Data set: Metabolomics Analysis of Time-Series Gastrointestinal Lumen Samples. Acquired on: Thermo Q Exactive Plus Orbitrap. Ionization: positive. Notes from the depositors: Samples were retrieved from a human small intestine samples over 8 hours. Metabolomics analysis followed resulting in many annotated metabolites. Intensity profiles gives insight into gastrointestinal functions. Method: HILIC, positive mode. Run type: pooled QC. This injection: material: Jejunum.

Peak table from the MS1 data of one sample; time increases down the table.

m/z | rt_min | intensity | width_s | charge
397.2205 | 9.01 | 6.8e5 | 6 | 1
319.1621 | 9.01 | 2.6e5 | 3 | -
354.2146 | 9.01 | 2.5e5 | 3 | -
403.1834 | 9.01 | 2.2e5 | 4 | -
102.1280 | 9.02 | 1.7e6 | 5 | -
555.2902 | 9.02 | 6.4e5 | 4 | 1
86.0319 | 9.02 | 3.2e5 | 2 | -
566.2947 | 9.02 | 2.5e5 | 3 | -
111.0920 | 9.02 | 2.4e6 | 3 | -
301.1515 | 9.02 | 1.0e6 | 3 | 1
367.1112 | 9.02 | 7.4e5 | 11 | -
600.3735 | 9.02 | 3.7e5 | 3 | 1
91.2746 | 9.02 | 2.9e5 | 12 | -
78.5785 | 9.02 | 2.7e5 | 11 | -
317.2193 | 9.02 | 2.4e5 | 5 | -
416.2878 | 9.02 | 2.1e5 | 5 | -
118.0654 | 9.03 | 2.2e6 | 8 | -
91.0392 | 9.05 | 1.3e6 | 5 | -
214.1491 | 9.05 | 5.4e5 | 2 | -
340.1989 | 9.05 | 3.4e5 | 3 | -
510.2209 | 9.05 | 2.4e5 | 4 | -
394.1709 | 9.05 | 2.3e5 | 5 | -
372.1887 | 9.06 | 1.3e6 | 3 | 1
345.2255 | 9.06 | 5.7e5 | 5 | -
307.1033 | 9.06 | 3.0e5 | 7 | -
332.1460 | 9.06 | 2.2e5 | 3 | -
91.0392 | 9.07 | 2.0e6 | 2 | -
237.0910 | 9.07 | 2.0e6 | 2 | -
260.1977 | 9.07 | 1.6e6 | 3 | 1
702.2680 | 9.07 | 1.3e6 | 4 | 1
685.2415 | 9.07 | 1.3e6 | 4 | 1
204.0873 | 9.07 | 1.2e6 | 4 | -
109.0287 | 9.07 | 1.0e6 | 2 | -
428.2151 | 9.07 | 8.9e5 | 5 | 1
342.1404 | 9.07 | 7.3e5 | 3 | -
180.0872 | 9.07 | 7.2e5 | 4 | -
61.0287 | 9.07 | 6.7e5 | 3 | -
69.0337 | 9.07 | 6.2e5 | 3 | -
650.8558 | 9.07 | 6.1e5 | 2 | 2
326.1831 | 9.07 | 6.0e5 | 3 | -
99.0443 | 9.07 | 6.0e5 | 5 | -
252.1083 | 9.07 | 5.1e5 | 3 | -
455.2263 | 9.07 | 4.7e5 | 2 | 1
115.0393 | 9.07 | 4.6e5 | 4 | -
667.2309 | 9.07 | 4.2e5 | 4 | 1
81.0337 | 9.07 | 3.8e5 | 8 | -
289.0927 | 9.07 | 3.2e5 | 7 | -
489.1942 | 9.07 | 2.9e5 | 4 | -
361.1726 | 9.07 | 2.8e5 | 3 | -
90.0358 | 9.07 | 2.5e5 | 7 | -
73.0286 | 9.07 | 2.4e5 | 2 | -
103.0393 | 9.07 | 2.4e5 | 2 | -
361.2455 | 9.07 | 2.3e5 | 5 | -
186.0767 | 9.07 | 2.2e5 | 3 | -
428.2878 | 9.07 | 2.2e5 | 3 | -
139.1233 | 9.08 | 2.0e6 | 6 | -
72.0810 | 9.08 | 1.7e6 | 2 | -
547.1995 | 9.08 | 5.0e5 | 2 | -
131.1295 | 9.08 | 4.9e5 | 3 | -
373.1726 | 9.08 | 3.9e5 | 3 | -
205.0827 | 9.08 | 3.7e5 | 3 | -
607.3219 | 9.08 | 3.1e5 | 3 | 2
478.1780 | 9.08 | 2.9e5 | 3 | 1
234.0982 | 9.08 | 2.6e5 | 4 | -
371.2411 | 9.08 | 2.3e5 | 6 | -
102.1280 | 9.09 | 1.7e6 | 3 | -
519.2046 | 9.09 | 9.2e5 | 3 | 1
454.3034 | 9.09 | 4.6e5 | 7 | 1
153.1026 | 9.09 | 4.5e5 | 5 | -
406.1829 | 9.09 | 3.9e5 | 12 | 1
522.2044 | 9.09 | 3.6e5 | 4 | 1
105.0450 | 9.09 | 2.4e5 | 13 | -
214.0306 | 9.09 | 5.1e5 | 8 | -
334.1617 | 9.09 | 3.0e5 | 3 | -
159.0769 | 9.09 | 2.4e5 | 4 | -
275.1358 | 9.11 | 7.8e5 | 3 | -
586.3576 | 9.11 | 4.7e5 | 4 | 1
365.0958 | 9.11 | 2.5e5 | 4 | -
116.1073 | 9.12 | 1.0e6 | 9 | -
214.1497 | 9.12 | 5.1e5 | 2 | -
297.1177 | 9.12 | 4.3e5 | 3 | -
293.6823 | 9.12 | 2.9e5 | 4 | -
111.0921 | 9.13 | 2.0e6 | 3 | -
569.3240 | 9.13 | 7.7e5 | 3 | 2
581.3056 | 9.13 | 6.9e5 | 4 | 1
358.1729 | 9.13 | 5.9e5 | 3 | -
133.0611 | 9.13 | 2.6e5 | 4 | -
319.1621 | 9.13 | 2.2e5 | 3 | -
214.0346 | 9.13 | 6.1e5 | 5 | -
356.1937 | 9.13 | 4.5e5 | 3 | 1
375.2361 | 9.13 | 2.6e5 | 3 | -
272.0884 | 9.13 | 2.4e5 | 6 | -
380.1552 | 9.13 | 2.1e5 | 4 | -
111.0920 | 9.14 | 2.4e6 | 11 | -
249.1088 | 9.14 | 7.6e5 | 3 | -
497.1981 | 9.14 | 6.0e5 | 2 | 1
475.2159 | 9.14 | 4.8e5 | 2 | 1
326.1455 | 9.14 | 2.9e5 | 10 | -
234.1093 | 9.14 | 2.5e5 | 3 | -
177.0874 | 9.15 | 9.3e5 | 3 | 1
223.0754 | 9.15 | 6.8e5 | 4 | -
245.0576 | 9.15 | 2.3e5 | 3 | -
431.3854 | 9.15 | 2.1e5 | 14 | -
343.2350 | 9.16 | 2.4e5 | 7 | -
214.1473 | 9.17 | 6.3e5 | 4 | 1
390.1987 | 9.17 | 4.3e5 | 5 | 1
183.0867 | 9.17 | 2.8e5 | 5 | -
248.1248 | 9.17 | 1.6e6 | 3 | 1
218.1141 | 9.17 | 1.6e6 | 3 | -
358.1619 | 9.17 | 1.3e6 | 3 | 1
240.0963 | 9.17 | 4.6e5 | 3 | -
459.2935 | 9.17 | 2.4e5 | 3 | -
270.1068 | 9.17 | 2.2e5 | 3 | -
88.0759 | 9.18 | 2.5e6 | 3 | -
77.0388 | 9.18 | 1.7e6 | 35 | -
317.2193 | 9.18 | 3.4e5 | 3 | 1
291.0694 | 9.18 | 3.3e5 | 4 | -
260.1977 | 9.19 | 2.0e6 | 3 | 1
86.0966 | 9.19 | 1.1e6 | 1 | 1
484.2526 | 9.19 | 6.7e5 | 3 | -
267.1019 | 9.19 | 3.2e5 | 3 | -
118.0865 | 9.20 | 2.2e6 | 2 | -
509.1490 | 9.20 | 8.6e5 | 3 | 1
306.1604 | 9.20 | 2.6e5 | 3 | -
506.2344 | 9.20 | 2.1e5 | 3 | -
88.0759 | 9.20 | 2.5e6 | 5 | -
118.0655 | 9.20 | 2.1e6 | 3 | -
102.1280 | 9.20 | 1.7e6 | 10 | -
72.0810 | 9.21 | 2.0e6 | 2 | -
276.1196 | 9.21 | 4.9e5 | 3 | 1
333.1411 | 9.21 | 2.2e5 | 3 | -
226.0804 | 9.23 | 1.9e6 | 3 | 1
214.1503 | 9.23 | 4.4e5 | 2 | -
568.1976 | 9.23 | 3.9e5 | 3 | -
187.0718 | 9.24 | 7.2e5 | 3 | -
186.0879 | 9.24 | 6.3e5 | 3 | -
206.1526 | 9.24 | 5.8e5 | 5 | 2
214.0333 | 9.24 | 5.7e5 | 4 | 1
231.0989 | 9.24 | 4.2e5 | 5 | -
203.1395 | 9.24 | 2.6e5 | 4 | -
139.1234 | 9.24 | 1.9e6 | 13 | -
207.0982 | 9.24 | 1.2e6 | 4 | 1
249.1088 | 9.24 | 8.7e5 | 3 | 1
83.0606 | 9.24 | 7.4e5 | 7 | -
278.1542 | 9.24 | 4.5e5 | 3 | -
227.0646 | 9.24 | 3.2e5 | 5 | -
372.1887 | 9.25 | 1.6e6 | 6 | 1
205.0826 | 9.25 | 1.1e6 | 6 | 1
122.0967 | 9.25 | 8.8e5 | 57 | -
90.0916 | 9.25 | 8.3e5 | 3 | -
497.1488 | 9.25 | 2.9e5 | 5 | -
229.0803 | 9.25 | 2.9e5 | 4 | -
286.1644 | 9.25 | 2.5e5 | 4 | -
394.1709 | 9.26 | 6.3e5 | 6 | 1
571.3213 | 9.26 | 5.2e5 | 3 | -
366.1393 | 9.26 | 3.1e5 | 3 | -
301.1515 | 9.26 | 2.6e5 | 3 | -
552.1914 | 9.26 | 2.4e5 | 3 | -
331.1623 | 9.26 | 2.2e5 | 7 | -
369.2509 | 9.27 | 2.4e5 | 4 | -
274.1882 | 9.28 | 2.2e6 | 4 | 1
535.2890 | 9.28 | 1.4e6 | 4 | 1
75.1002 | 9.28 | 9.3e5 | 4 | -
185.1290 | 9.28 | 3.2e5 | 4 | -
214.1463 | 9.28 | 5.9e5 | 5 | -
375.2246 | 9.28 | 2.8e5 | 4 | -
356.1938 | 9.28 | 2.8e5 | 5 | -
248.1248 | 9.29 | 1.5e6 | 3 | 1
163.0718 | 9.29 | 1.4e6 | 2 | -
255.1460 | 9.29 | 1.2e6 | 5 | 1
234.1093 | 9.29 | 1.1e6 | 3 | 1
327.1285 | 9.29 | 5.2e5 | 2 | -
256.0912 | 9.29 | 5.1e5 | 3 | -
185.0539 | 9.29 | 3.3e5 | 2 | -
270.1074 | 9.29 | 3.3e5 | 2 | -
319.1410 | 9.29 | 2.9e5 | 4 | -
305.1464 | 9.30 | 7.5e5 | 3 | 1
239.1399 | 9.30 | 3.7e5 | 4 | -
72.0810 | 9.31 | 1.9e6 | 5 | -
346.1731 | 9.31 | 6.7e5 | 3 | 1
127.0392 | 9.31 | 3.5e5 | 1 | -
389.2404 | 9.31 | 3.2e5 | 3 | -
175.1446 | 9.32 | 2.4e6 | 3 | 1
79.0214 | 9.32 | 3.2e5 | 54 | -
118.0865 | 9.32 | 2.4e6 | 3 | -
276.1199 | 9.32 | 1.8e6 | 3 | 1
522.2044 | 9.32 | 1.5e6 | 3 | 1
85.0286 | 9.32 | 1.2e6 | 3 | -
127.0393 | 9.32 | 1.1e6 | 2 | -
204.0986 | 9.32 | 1.0e6 | 3 | 1
550.2359 | 9.32 | 9.9e5 | 3 | 1
325.1138 | 9.32 | 9.9e5 | 3 | 1
97.0287 | 9.32 | 8.0e5 | 3 | -
343.1246 | 9.32 | 4.8e5 | 3 | -
214.1501 | 9.32 | 4.8e5 | 2 | -
189.1353 | 9.32 | 4.0e5 | 4 | -
802.3439 | 9.32 | 3.9e5 | 3 | 2
223.0756 | 9.32 | 2.9e5 | 3 | -
505.1769 | 9.32 | 2.5e5 | 3 | -
163.0606 | 9.32 | 2.2e5 | 4 | -
